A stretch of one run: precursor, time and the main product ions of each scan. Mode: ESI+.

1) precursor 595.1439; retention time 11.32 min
Dominant, 50-100%: 225.044	281.052	297.082	299.062	355.068
Major, 15-50%: 223.064	285.012	298.080	300.060	301.057	356.069	357.067	593.414
Minor, 4-15%: 91.057	207.032	267.003	371.101	373.083

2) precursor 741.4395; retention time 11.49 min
Dominant, 50-100%: 353.210	371.221
Major, 15-50%: 372.224	381.297	382.298
Minor, 4-15%: 163.037	299.062	354.214	355.225	373.234
Trace, 0-4%: 95.086	383.301	503.108	504.104	738.613

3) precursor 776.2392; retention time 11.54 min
Dominant, 50-100%: 223.062	355.069	371.100	445.116
Major, 15-50%: 73.046	167.055	281.051	285.010	297.080	299.062	341.018	356.068	357.069	359.028	372.101	373.096	503.105	519.133

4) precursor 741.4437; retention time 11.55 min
Dominant, 50-100%: 353.211	371.221
Major, 15-50%: 354.214	372.225	381.297
Minor, 4-15%: 163.039	217.085	281.052	297.148	299.063	355.223	373.234	382.300	429.086	503.106	504.109	738.610
Trace, 0-4%: 239.094

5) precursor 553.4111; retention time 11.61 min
Dominant, 50-100%: 553.405
Major, 15-50%: 550.626	551.630
Minor, 4-15%: 129.987	281.051	298.266	299.060	299.350	344.122	383.301	503.103	504.108	519.094	533.427	535.459	536.427	551.373	551.504

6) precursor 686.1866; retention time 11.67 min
Dominant, 50-100%: 299.062	355.070	371.100
Major, 15-50%: 223.063	225.044	281.050	285.009	300.063	356.070	372.101	686.182
Minor, 4-15%: 73.046	224.062	266.999	286.011	297.082	373.089	429.087

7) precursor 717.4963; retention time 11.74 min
Dominant, 50-100%: 717.490
Minor, 4-15%: 109.102	125.095	195.100	267.157	381.227	414.253	461.248	462.249	483.364	489.352	529.393	637.461	661.464	714.482	715.478	715.523
Trace, 0-4%: 670.518

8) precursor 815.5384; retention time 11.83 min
Dominant, 50-100%: 815.528
Minor, 4-15%: 109.101	535.291	728.491	813.534
Trace, 0-4%: 225.034	353.207	371.220	418.055	683.436	687.477	727.482	754.531	767.503	797.541	813.485	813.639	813.692

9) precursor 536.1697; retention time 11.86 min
Dominant, 50-100%: 299.061
Major, 15-50%: 149.044	167.055	281.051	300.063	415.035	503.106
Minor, 4-15%: 73.047	147.065	225.043	239.096	283.028	344.977	359.032	417.037	504.104	505.110	519.138

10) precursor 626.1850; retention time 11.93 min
Dominant, 50-100%: 237.079	355.069
Major, 15-50%: 73.046	129.989	167.056	239.094	299.065	300.065	356.066	371.096	577.126	579.123	626.177
Minor, 4-15%: 357.065	371.063	578.134	623.405	624.106

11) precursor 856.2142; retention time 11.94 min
Dominant, 50-100%: 856.206
Minor, 4-15%: 299.059	356.076	357.074	371.218	374.105	375.090	486.325	600.506	683.444	769.546	771.492	853.256	853.534	853.649	854.256	854.440	854.517

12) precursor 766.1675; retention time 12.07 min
Dominant, 50-100%: 766.157
Major, 15-50%: 763.531	763.625	764.527	764.628
Minor, 4-15%: 225.043	226.046	236.151	287.005	356.073	371.104	372.102	373.100	374.099	591.498	731.509	763.200	764.203

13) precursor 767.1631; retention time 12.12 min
Dominant, 50-100%: 765.155	767.157
Major, 15-50%: 764.632	765.516
Minor, 4-15%: 129.988	197.973	223.062	236.154	345.005	372.102	467.363	591.493	701.484	707.516	732.507	764.194	764.531	765.625

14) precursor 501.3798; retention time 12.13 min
Dominant, 50-100%: 501.375
Minor, 4-15%: 69.070	81.073	100.074	256.190	316.081	414.230	482.419	499.383
Trace, 0-4%: 92.061	120.965	186.117	193.119	216.109	228.099	297.114	335.168	342.299

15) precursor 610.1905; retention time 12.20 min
Dominant, 50-100%: 355.069	610.184
Major, 15-50%: 73.046	91.057	149.045	167.055	221.085	239.095	285.009	299.062	356.071	357.067
Minor, 4-15%: 240.095	266.997	281.051	300.061	418.996	577.126

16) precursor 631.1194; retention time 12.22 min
Dominant, 50-100%: 631.112
Major, 15-50%: 628.372	629.378
Minor, 4-15%: 136.038	404.123	516.250	629.478
Trace, 0-4%: 134.060	137.043	175.035	248.164	405.126	461.277	517.254	523.417	628.756	629.421	629.608

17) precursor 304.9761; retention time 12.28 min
Dominant, 50-100%: 129.987
Major, 15-50%: 149.027	169.982
Minor, 4-15%: 57.069	58.069	62.982	121.028	151.971	161.014	203.094	213.241	247.163	259.100	291.108
Trace, 0-4%: 257.150	303.141

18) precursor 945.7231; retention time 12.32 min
Dominant, 50-100%: 877.726	878.730
Major, 15-50%: 879.729	945.713
Minor, 4-15%: 597.489	598.488	838.516
Trace, 0-4%: 90.976	371.218	621.489	837.509

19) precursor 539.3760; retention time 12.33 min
Dominant, 50-100%: 539.372
Major, 15-50%: 537.577	537.613
Minor, 4-15%: 83.085	129.986	283.263	471.340	513.391	536.571	536.607	537.329	537.396	537.478
Trace, 0-4%: 87.001	102.089	297.339	433.309	504.748

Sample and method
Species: Stachybotrys
Mass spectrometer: Xevo G2 Q-Tof
Project: Stachybotrys at
Repository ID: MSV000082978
